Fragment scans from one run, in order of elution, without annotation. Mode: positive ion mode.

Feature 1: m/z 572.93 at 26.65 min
m/e = 318.965, 316.942, 554.087, 555.264, 317.960, 536.828, 375.367, 513.146, 554.718, 410.958, 535.443, 515.201, 420.125, 331.027, 396.718, 513.819, 457.416, 271.236, 356.396, 395.066, 414.221, 345.210, 528.185, 538.810, 214.792, 361.151, 460.217, 263.266
Height = 100, 52, 18, 17, 14, 9, 7, 6, 6, 6, 4, 4, 4, 4, 4, 4, 4, 4, 4, 3, 3, 3, 3, 3, 3, 3, 3, 3

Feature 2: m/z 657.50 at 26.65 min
m/e = 375.235, 294.990, 613.608, 575.314, 330.873, 611.414, 639.509, 627.013, 603.226, 527.348, 319.381, 600.228, 521.032, 551.377, 599.559, 610.825, 587.500, 640.585, 356.248, 621.362, 546.442, 349.070, 611.925, 354.266, 339.344, 514.035, 213.228, 583.414
Height = 100, 50, 48, 40, 38, 35, 34, 32, 31, 31, 31, 30, 29, 27, 27, 26, 24, 24, 22, 21, 20, 20, 19, 18, 18, 16, 16, 16

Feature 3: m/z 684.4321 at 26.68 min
m/e = 666.215, 649.107, 625.531, 649.734, 666.912, 585.278, 423.411, 548.258, 441.399, 598.477, 665.258, 647.501, 487.289, 624.032, 564.376, 576.150, 648.308, 355.178, 578.285, 636.471, 579.476, 657.362, 638.074, 651.467, 524.366, 640.099, 667.457, 521.342
Height = 100, 59, 56, 39, 36, 35, 32, 27, 27, 26, 25, 25, 23, 22, 22, 21, 21, 21, 20, 19, 17, 17, 16, 16, 16, 15, 15, 15

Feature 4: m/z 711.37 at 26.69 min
m/e = 693.076, 271.102, 651.340, 693.579, 570.307, 500.412, 483.107, 623.476, 628.316, 629.641, 631.243, 622.891, 590.386, 662.082, 665.297, 387.117, 399.422, 641.226, 634.956, 447.092, 646.927, 229.001, 583.341, 485.532, 474.558, 624.449, 574.312, 533.445
Height = 100, 91, 81, 61, 61, 44, 40, 36, 34, 32, 31, 31, 30, 30, 29, 25, 24, 22, 21, 21, 20, 19, 18, 17, 17, 17, 17, 16

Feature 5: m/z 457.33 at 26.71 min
m/e = 439.293, 425.280, 389.222, 289.989, 412.189, 330.295, 288.992, 295.040, 250.900, 398.444, 313.205, 438.220, 242.842, 414.269, 358.116, 411.324, 405.179, 195.174, 375.203, 244.105, 370.270, 397.313, 271.135, 301.335, 415.084, 415.918, 279.248, 387.286
Height = 100, 52, 44, 36, 31, 29, 29, 27, 26, 23, 23, 19, 18, 18, 17, 16, 16, 16, 15, 14, 14, 13, 13, 13, 12, 12, 12, 11

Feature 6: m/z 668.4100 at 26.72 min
m/e = 607.385, 608.485, 609.341, 599.636, 631.561, 650.200, 610.355, 651.299, 510.224, 624.248, 549.062, 468.290, 441.756, 649.436, 519.202, 374.969, 536.000, 637.587, 586.471, 594.098, 494.137, 591.589, 373.446, 506.325, 430.239, 260.947, 633.530, 457.495
Height = 100, 78, 67, 33, 29, 29, 25, 24, 18, 17, 17, 16, 15, 15, 14, 14, 13, 12, 11, 11, 11, 10, 10, 10, 9, 8, 8, 8

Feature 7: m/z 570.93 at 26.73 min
m/e = 316.879, 552.288, 371.300, 535.241, 525.087, 431.498, 305.303, 359.009, 464.564, 391.169, 491.275, 390.096, 533.842, 506.058, 513.369, 417.385, 526.489, 392.349, 511.327, 487.385, 452.148, 524.362, 461.495, 360.308, 481.185, 330.400, 476.717, 258.078
Height = 100, 12, 6, 5, 5, 5, 4, 4, 4, 4, 4, 4, 3, 3, 3, 3, 3, 3, 3, 3, 3, 3, 2, 2, 2, 2, 2, 2

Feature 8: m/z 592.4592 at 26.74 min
m/e = 574.428, 533.272, 352.260, 334.272, 575.466, 473.348, 556.430, 547.269, 313.340, 441.328, 510.444, 550.846, 433.143, 532.408, 573.357, 508.318, 527.638, 465.839, 358.400, 336.345, 368.931, 362.089, 379.365, 565.613
Height = 100, 27, 18, 13, 10, 9, 7, 6, 6, 5, 5, 4, 4, 4, 4, 4, 4, 3, 3, 3, 2, 2, 2, 2

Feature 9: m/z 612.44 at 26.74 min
m/e = 551.471, 553.187, 594.451, 577.020, 397.094, 567.089, 595.430, 393.709, 230.902, 492.191, 489.070, 580.284, 575.612, 547.430, 570.491, 583.203, 602.918, 412.073, 389.193, 454.306, 401.286, 549.598, 568.351, 565.901, 585.282, 365.103, 371.347, 232.806
Height = 100, 83, 82, 64, 60, 52, 46, 44, 43, 42, 40, 40, 39, 37, 37, 36, 34, 32, 32, 30, 29, 24, 23, 23, 22, 21, 21, 20

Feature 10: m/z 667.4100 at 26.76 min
m/e = 607.386, 606.480, 608.627, 648.850, 649.462, 605.375, 423.355, 590.133, 441.460, 557.396, 330.359, 621.118, 489.320, 631.211, 643.520, 625.515, 521.409, 217.073, 409.209, 599.139, 365.153, 491.232, 589.594, 349.844, 331.408, 553.639, 363.269, 371.887
Height = 100, 38, 26, 25, 21, 17, 14, 14, 13, 12, 12, 11, 11, 10, 10, 9, 9, 9, 8, 8, 8, 8, 8, 8, 7, 7, 7, 7

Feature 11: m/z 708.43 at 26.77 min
m/e = 648.308, 588.076, 663.312, 672.039, 690.431, 590.358, 649.284, 656.981, 552.310, 530.584, 603.694, 539.214, 558.245, 401.489, 621.478, 435.327, 689.880, 640.361, 580.286, 652.839, 375.868, 454.206, 629.452, 543.696, 662.611, 572.865, 452.359, 396.285
Height = 100, 41, 25, 24, 23, 18, 17, 16, 15, 14, 13, 12, 9, 9, 9, 8, 7, 7, 7, 6, 5, 5, 5, 4, 4, 3, 3, 3

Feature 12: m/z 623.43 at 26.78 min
m/e = 605.344, 563.349, 567.234, 491.296, 503.294, 595.550, 342.031, 424.173, 606.120, 393.305, 579.459, 587.055, 214.922, 509.442, 541.198, 587.967, 295.206, 573.263, 505.819, 505.075, 469.285, 324.019, 497.820, 591.786, 353.247, 603.265, 559.458, 305.184
Height = 100, 92, 49, 40, 39, 37, 31, 28, 25, 22, 21, 20, 19, 19, 18, 17, 17, 16, 15, 13, 12, 12, 12, 10, 10, 9, 9, 9

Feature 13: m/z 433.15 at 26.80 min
m/e = 414.291, 415.188, 391.328, 392.213, 410.018, 364.984, 397.176, 375.085, 266.230, 351.179, 380.410, 314.048, 301.335, 271.201, 409.206, 349.007, 412.247, 156.864, 350.087, 389.760, 430.836, 284.918, 293.124, 416.199, 373.024, 368.407, 364.242, 398.031
Height = 100, 98, 61, 36, 25, 23, 21, 10, 10, 10, 10, 9, 9, 8, 8, 7, 7, 7, 7, 7, 6, 6, 6, 5, 5, 5, 5, 5

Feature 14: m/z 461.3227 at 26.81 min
m/e = 293.138, 380.346, 443.206, 442.234, 378.344, 294.152, 347.153, 401.418, 333.091, 379.226, 355.107, 171.016, 415.087, 316.966, 239.294, 357.302, 444.305, 415.653, 424.812, 298.138, 245.074, 430.046, 155.049, 213.122, 434.116, 321.072, 406.293, 334.121
Height = 100, 34, 27, 20, 13, 11, 11, 11, 10, 10, 8, 7, 6, 6, 6, 6, 5, 5, 5, 5, 4, 4, 4, 4, 4, 3, 3, 3

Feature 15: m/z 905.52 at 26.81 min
m/e = 513.247, 887.217, 844.497, 651.446, 666.142, 657.220, 630.059, 535.296, 743.165, 621.544, 779.296, 595.253, 777.350, 689.637, 862.682, 769.115, 507.604, 822.372, 395.391, 449.005, 632.341, 620.399, 604.510, 586.531, 588.144, 866.613, 609.451, 675.405
Height = 100, 58, 22, 18, 17, 13, 12, 11, 11, 11, 9, 8, 8, 7, 7, 7, 7, 6, 6, 6, 6, 6, 5, 5, 5, 5, 4, 4

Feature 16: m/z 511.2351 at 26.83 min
m/e = 493.276, 429.151, 492.412, 333.294, 466.056, 441.185, 285.356, 494.107, 229.136, 365.312, 430.048, 453.229, 467.416, 195.102, 482.832, 442.958, 465.314, 464.472, 344.233, 190.953, 305.721, 389.402, 261.178, 486.008, 366.403, 378.183, 482.117, 350.068
Height = 100, 54, 49, 45, 36, 33, 28, 26, 25, 23, 22, 22, 21, 21, 20, 18, 18, 17, 17, 15, 15, 15, 14, 14, 13, 12, 11, 11

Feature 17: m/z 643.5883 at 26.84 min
m/e = 625.148, 583.592, 477.347, 594.404, 584.889, 582.917, 606.942, 579.291, 625.653, 542.958, 509.379, 452.978, 575.328, 597.266, 306.857, 567.475, 422.352, 488.907, 615.723, 498.245, 480.238, 563.299, 451.164, 284.050, 444.533, 576.003, 629.223, 291.060
Height = 100, 85, 83, 67, 65, 63, 59, 56, 56, 56, 49, 46, 45, 43, 38, 37, 37, 35, 34, 31, 30, 30, 29, 28, 28, 28, 26, 25

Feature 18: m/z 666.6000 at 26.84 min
m/e = 607.519, 572.535, 606.258, 550.418, 412.356, 606.900, 649.262, 547.435, 630.411, 511.932, 499.314, 516.853, 591.466, 508.452, 603.297, 481.496, 597.406, 513.463, 585.672, 449.306, 569.265, 392.965, 480.243, 439.364, 441.150, 271.328, 589.399, 584.594
Height = 100, 21, 20, 16, 15, 14, 13, 13, 12, 12, 11, 10, 9, 9, 9, 9, 9, 9, 9, 8, 8, 8, 7, 7, 7, 6, 6, 6

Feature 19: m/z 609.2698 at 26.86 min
m/e = 591.190, 531.192, 549.322, 592.203, 559.150, 577.158, 563.264, 198.096, 515.265, 550.183, 548.364, 532.139, 412.165, 504.308, 536.373
Height = 100, 28, 15, 13, 9, 9, 6, 6, 5, 5, 3, 2, 2, 2, 2

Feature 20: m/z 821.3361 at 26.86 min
m/e = 411.230, 761.589, 369.203, 327.096, 803.448, 701.195, 760.490, 771.662, 749.818, 505.480, 595.178, 634.250, 648.974, 525.350, 740.738, 672.281, 582.475, 567.363, 568.196
Height = 100, 55, 44, 32, 17, 8, 6, 5, 4, 3, 3, 3, 3, 3, 3, 3, 3, 2, 2

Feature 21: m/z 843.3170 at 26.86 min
m/e = 433.149, 805.262, 813.002, 760.473, 706.526, 783.224, 515.407, 639.078, 759.221, 719.037, 796.777, 722.413, 544.403, 806.309, 824.392, 825.850, 588.088, 600.720
Height = 100, 7, 6, 5, 5, 4, 4, 4, 4, 4, 4, 4, 3, 2, 2, 2, 2, 2

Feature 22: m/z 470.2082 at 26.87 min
m/e = 411.217, 453.044, 451.317, 427.265, 388.289, 452.150, 443.454, 407.304, 364.232, 341.413, 409.246
Height = 100, 8, 7, 6, 4, 3, 3, 3, 2, 2, 2

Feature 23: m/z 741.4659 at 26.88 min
m/e = 637.410, 723.510, 694.891, 575.554, 641.326, 682.011, 659.500, 636.175, 543.290, 285.100, 488.850, 414.229, 321.246, 605.037, 695.539, 423.289, 623.393, 611.206, 681.275, 537.176, 704.782, 583.585, 595.464, 554.942, 697.953, 442.199, 268.886, 445.189
Height = 100, 89, 84, 61, 58, 52, 50, 47, 46, 39, 38, 36, 35, 35, 35, 35, 34, 34, 33, 33, 32, 30, 23, 23, 22, 21, 17, 17

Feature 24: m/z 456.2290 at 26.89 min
m/e = 411.150, 439.191, 289.040, 437.280, 397.747, 413.309, 271.182
Height = 100, 34, 5, 4, 2, 2, 2

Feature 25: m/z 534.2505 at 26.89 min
m/e = 411.209, 516.307, 489.417, 431.107, 515.326, 517.257, 354.039, 492.434, 478.451, 476.179, 305.335, 474.281, 459.274, 234.070, 475.399, 524.298, 488.300, 304.268, 491.526, 366.967, 490.403, 373.443, 408.242, 319.245, 502.992, 487.546, 465.174, 481.349
Height = 100, 94, 55, 52, 50, 47, 33, 31, 30, 30, 30, 28, 26, 25, 24, 24, 22, 22, 20, 19, 19, 19, 17, 17, 17, 16, 15, 15

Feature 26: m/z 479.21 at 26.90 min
m/e = 461.168, 396.396, 462.046, 460.235, 410.719, 444.012, 419.356, 157.125, 373.260, 311.245, 397.183, 436.283, 374.075, 438.116, 358.374, 434.219, 405.290, 398.374, 167.881, 418.208, 448.477, 411.650, 433.317, 347.131, 470.260, 247.229, 443.036, 379.027
Height = 100, 63, 42, 37, 35, 33, 32, 29, 24, 22, 22, 21, 20, 20, 19, 18, 17, 17, 15, 14, 14, 14, 14, 13, 12, 11, 10, 10

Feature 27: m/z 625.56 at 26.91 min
m/e = 538.260, 607.218, 565.177, 581.247, 566.274, 539.333, 608.130, 551.384, 521.281, 537.241, 373.218, 582.345, 488.584, 522.283, 597.282, 351.329, 369.059, 503.562, 568.719, 590.372, 556.467, 420.763, 569.444, 593.312, 477.296, 505.212, 495.402, 332.765
Height = 100, 98, 63, 50, 49, 40, 40, 23, 20, 15, 14, 11, 9, 7, 6, 6, 5, 5, 4, 4, 4, 4, 4, 3, 3, 3, 3, 3

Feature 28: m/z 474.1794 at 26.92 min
m/e = 431.249, 413.303, 457.332, 432.271, 414.206, 295.170, 456.313, 135.023, 455.296, 296.185, 361.056, 428.007, 430.224, 174.989
Height = 100, 87, 29, 26, 19, 18, 11, 9, 9, 8, 3, 2, 2, 2

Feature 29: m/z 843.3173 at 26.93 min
m/e = 434.125, 433.205, 826.520, 641.688, 699.066, 806.041, 350.197, 617.568, 524.255, 442.310, 783.523, 825.353, 713.514, 728.501, 563.224, 808.353, 553.299, 481.397, 529.453, 463.236, 807.195, 555.418, 590.071, 794.697, 641.038, 607.031, 603.899, 495.397
Height = 100, 78, 9, 8, 8, 7, 6, 6, 5, 5, 5, 5, 5, 4, 4, 4, 4, 3, 3, 3, 3, 3, 3, 3, 3, 3, 3, 3

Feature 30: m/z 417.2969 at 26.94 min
m/e = 249.113, 399.214, 400.161, 293.031, 250.199, 402.358, 248.276, 381.127, 349.172, 398.405, 171.173, 257.077, 241.105, 335.255, 156.990, 251.301, 389.211, 375.239, 287.293, 376.316, 288.917, 381.895, 188.108, 175.010, 233.264, 218.071, 307.094, 302.979
Height = 100, 43, 16, 15, 10, 10, 9, 9, 7, 7, 7, 6, 6, 5, 5, 5, 5, 5, 4, 4, 4, 4, 4, 4, 4, 4, 3, 3

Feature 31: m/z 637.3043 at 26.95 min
m/e = 581.172, 577.342, 525.123, 511.618, 438.364, 618.615, 591.339, 569.428, 475.097, 593.246, 602.216, 450.402, 605.210, 517.195, 583.705, 533.301, 519.505, 232.142, 619.874
Height = 100, 23, 11, 9, 5, 5, 4, 4, 3, 3, 3, 3, 3, 3, 2, 2, 2, 2, 2

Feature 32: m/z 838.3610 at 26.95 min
m/e = 777.346, 778.440, 802.081, 708.601, 717.398, 707.570, 661.163, 702.393, 618.847, 712.389, 779.237, 411.267, 461.371, 718.383, 711.423, 621.489, 361.409, 820.824, 756.085, 766.652, 666.644, 820.068, 675.482, 744.697, 780.313, 556.257, 540.618, 779.781
Height = 100, 80, 23, 17, 17, 11, 10, 10, 10, 9, 9, 9, 9, 8, 7, 7, 7, 7, 7, 7, 6, 6, 6, 6, 6, 6, 5, 4

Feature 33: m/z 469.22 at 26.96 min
m/e = 451.354, 450.269, 313.287, 452.263, 409.064, 322.097, 413.716, 441.149, 213.124, 424.394, 399.281, 295.362, 432.410, 353.254, 372.279, 416.397, 425.334, 254.065, 266.147, 356.884, 279.283, 302.012, 355.994, 333.135, 315.123, 401.097, 327.978, 235.030
Height = 100, 52, 35, 25, 20, 19, 19, 18, 17, 15, 15, 15, 14, 13, 13, 12, 12, 11, 11, 11, 11, 11, 11, 10, 10, 10, 10, 9

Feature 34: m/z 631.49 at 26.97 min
m/e = 319.160, 571.239, 375.176, 613.534, 613.002, 614.595, 395.042, 585.232, 504.222, 587.332, 616.344, 453.074, 553.215, 347.263, 562.808, 589.642, 451.020, 599.587, 470.505, 550.335, 513.303, 578.339, 506.245, 387.336, 334.008, 570.395, 592.900, 601.277
Height = 100, 87, 74, 46, 44, 38, 30, 27, 25, 25, 19, 17, 17, 17, 16, 16, 15, 15, 15, 14, 14, 13, 13, 13, 12, 12, 11, 11

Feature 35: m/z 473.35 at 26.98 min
m/e = 413.252, 431.276, 295.071, 455.177, 456.194, 430.719, 134.898, 392.281, 307.190, 331.363, 327.178, 427.386, 429.463, 417.084, 405.185
Height = 100, 99, 23, 15, 6, 5, 4, 3, 3, 3, 3, 2, 2, 2, 2

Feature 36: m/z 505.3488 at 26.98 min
m/e = 337.163, 377.312, 487.292, 488.359, 338.366, 199.061, 460.190, 406.084, 318.891, 436.932, 385.266, 243.240, 215.271, 475.999, 302.053, 368.827, 431.139, 335.292, 489.987, 445.160, 388.901, 287.105, 295.018, 425.030, 486.461, 449.312, 447.451, 239.080
Height = 100, 35, 31, 11, 10, 8, 8, 8, 7, 7, 7, 6, 5, 5, 5, 5, 5, 5, 4, 4, 4, 4, 3, 3, 3, 3, 3, 3

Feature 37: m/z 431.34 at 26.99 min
m/e = 413.242, 362.726, 431.342, 414.234, 294.972, 226.913, 395.049, 403.449, 167.075, 404.394, 333.131, 371.325, 315.207, 389.373
Height = 100, 17, 14, 8, 6, 4, 3, 3, 3, 3, 2, 2, 2, 2

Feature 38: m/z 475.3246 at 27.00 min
m/e = 457.315, 432.220, 414.203, 433.220, 415.229, 458.285, 456.559, 431.368, 296.252, 297.257, 455.686, 392.314, 394.365, 259.730, 365.248, 438.922
Height = 100, 44, 39, 34, 25, 17, 12, 11, 7, 7, 7, 7, 6, 5, 4, 3

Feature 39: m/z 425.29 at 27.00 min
m/e = 407.184, 408.278, 356.869, 319.127, 281.311, 378.872, 379.680, 261.209, 372.422, 204.088, 256.727, 274.137, 211.234, 383.194, 269.252, 355.291, 364.249, 390.251, 298.200, 335.301, 336.284, 159.057, 365.193, 195.918, 133.128, 373.217, 347.230, 263.328
Height = 100, 44, 44, 34, 32, 30, 18, 18, 18, 17, 17, 17, 17, 16, 15, 15, 15, 15, 15, 14, 14, 14, 13, 13, 13, 13, 13, 12

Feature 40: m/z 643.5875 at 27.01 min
m/e = 626.272, 599.516, 627.135, 482.100, 585.594, 467.285, 479.654, 609.264, 627.715, 547.160, 463.163, 563.597, 461.292, 602.661, 478.484, 576.639, 517.218, 347.112, 333.370, 511.255, 506.981, 574.930, 451.142, 601.320, 548.531, 431.286, 460.345, 440.262
Height = 100, 84, 70, 66, 51, 49, 43, 42, 40, 39, 39, 39, 36, 27, 27, 26, 26, 25, 25, 23, 23, 22, 22, 21, 19, 19, 19, 17

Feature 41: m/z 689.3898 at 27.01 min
m/e = 671.326, 463.382, 643.456, 629.239, 661.197, 547.248, 539.179, 600.274, 569.177, 445.494, 642.825, 531.264, 631.203, 497.293, 524.577, 670.308, 529.537, 612.547, 652.999, 631.783, 413.407, 635.419, 673.533, 648.310, 645.061, 584.401, 387.262, 421.199
Height = 100, 64, 9, 8, 7, 5, 5, 5, 4, 4, 4, 4, 4, 4, 3, 3, 3, 3, 3, 2, 2, 2, 2, 2, 2, 2, 2, 2

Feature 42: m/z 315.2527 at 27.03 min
m/e = 241.069, 185.070, 259.054
Height = 100, 19, 14

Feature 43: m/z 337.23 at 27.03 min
m/e = 319.187, 252.018, 294.288, 281.170, 134.968, 235.101, 216.761, 225.228, 285.323, 191.218, 179.148, 268.303, 287.031, 259.202, 291.029, 295.193, 228.889, 189.037, 308.263, 211.056, 255.123, 296.240, 273.907, 149.154, 115.901, 320.233, 292.776, 163.205
Height = 100, 44, 42, 39, 28, 28, 22, 19, 18, 17, 16, 15, 15, 15, 15, 15, 13, 13, 13, 12, 12, 11, 11, 11, 11, 11, 10, 10

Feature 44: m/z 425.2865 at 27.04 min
m/e = 408.268, 409.309, 385.274, 402.751, 299.166, 232.764, 281.259, 407.277, 410.103, 341.359, 256.856, 390.362, 375.364, 416.912, 315.253, 301.129, 358.867, 306.314, 358.227, 381.316, 322.377, 398.978, 279.977, 208.841, 342.361, 263.164, 398.134, 326.752
Height = 100, 66, 65, 47, 43, 41, 38, 38, 36, 35, 35, 28, 26, 23, 23, 22, 21, 20, 20, 20, 17, 17, 17, 17, 17, 16, 16, 16

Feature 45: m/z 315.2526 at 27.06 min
m/e = 242.067, 241.032, 260.079, 185.985, 185.073, 259.016
Height = 100, 25, 13, 12, 10, 5

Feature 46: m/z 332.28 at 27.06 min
m/e = 315.046, 314.107, 250.244, 317.165, 304.198, 200.075, 263.087, 240.260, 316.204, 172.131, 256.798, 166.932, 264.285, 117.914, 197.872, 205.195, 287.327, 275.192, 300.239, 291.285, 272.096
Height = 100, 53, 29, 11, 11, 8, 7, 7, 6, 6, 6, 4, 4, 4, 4, 4, 3, 3, 2, 2, 2

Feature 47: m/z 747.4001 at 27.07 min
m/e = 337.183, 729.491, 728.924, 687.220, 711.004, 687.808, 491.255, 511.582, 517.014, 678.588, 311.242, 397.315, 641.007, 656.252, 689.174, 627.396, 631.415, 728.281, 700.797, 474.198, 663.699, 502.528, 624.223, 732.580, 470.441, 273.316, 373.241, 567.115
Height = 100, 54, 23, 22, 14, 13, 13, 13, 13, 13, 10, 9, 9, 9, 9, 9, 9, 8, 8, 8, 8, 8, 8, 7, 7, 7, 6, 6

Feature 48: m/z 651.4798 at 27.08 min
m/e = 337.221, 591.315, 615.430, 577.721, 581.308, 583.298, 459.195, 551.001, 457.701, 593.521, 607.331, 353.164, 527.229, 430.984, 594.892, 491.518, 633.506, 587.182, 403.256, 598.647, 590.476, 372.153, 533.618, 493.597, 424.772, 485.225, 489.232, 539.406
Height = 100, 75, 33, 17, 16, 16, 13, 12, 12, 12, 10, 10, 10, 9, 9, 9, 9, 9, 8, 8, 8, 8, 8, 8, 7, 7, 7, 7

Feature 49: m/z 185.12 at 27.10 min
m/e = 139.029, 120.986, 167.049, 149.018, 140.879, 157.108, 143.955, 131.099, 119.012, 111.038, 81.065, 142.913, 106.874, 85.066
Height = 100, 33, 22, 20, 15, 12, 12, 5, 5, 4, 4, 4, 3, 3

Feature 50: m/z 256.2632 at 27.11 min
m/e = 101.967, 87.899, 115.999, 238.143, 200.192, 186.177, 130.010, 144.012, 214.103, 172.035, 228.239, 149.034, 99.886, 96.959, 82.992, 94.877, 193.986, 121.016, 92.936, 135.112, 185.141, 123.103, 80.982, 163.129, 128.106, 240.049, 232.872, 109.069
Height = 100, 92, 49, 25, 25, 22, 20, 20, 17, 13, 12, 9, 9, 9, 8, 8, 7, 5, 5, 5, 4, 4, 4, 4, 3, 3, 3, 3

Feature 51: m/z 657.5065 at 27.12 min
m/e = 319.207, 375.209, 639.563, 597.370, 638.878, 471.443, 621.169, 477.125, 316.266, 383.422, 521.273, 541.126, 401.396, 622.502, 503.418, 485.177, 619.130, 218.023, 575.472, 598.447, 392.393, 593.529, 374.297, 556.138, 312.978, 524.167, 358.328, 287.335
Height = 100, 59, 35, 29, 23, 23, 22, 20, 18, 17, 16, 16, 16, 15, 14, 13, 13, 11, 11, 11, 11, 11, 11, 11, 10, 9, 9, 9

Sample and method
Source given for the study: sea water
MS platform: TSQ Vantage (Thermo Scientific)
Material: surface seawater
Method: reverse phase LC, TSQ Vantage SRM, ESI
Setting: coastal bay, surface water
Project: MetaboLights MTBLS293 - GNPS Metabolites from surface seawater collected in Narragansett Bay
Tags: sea water
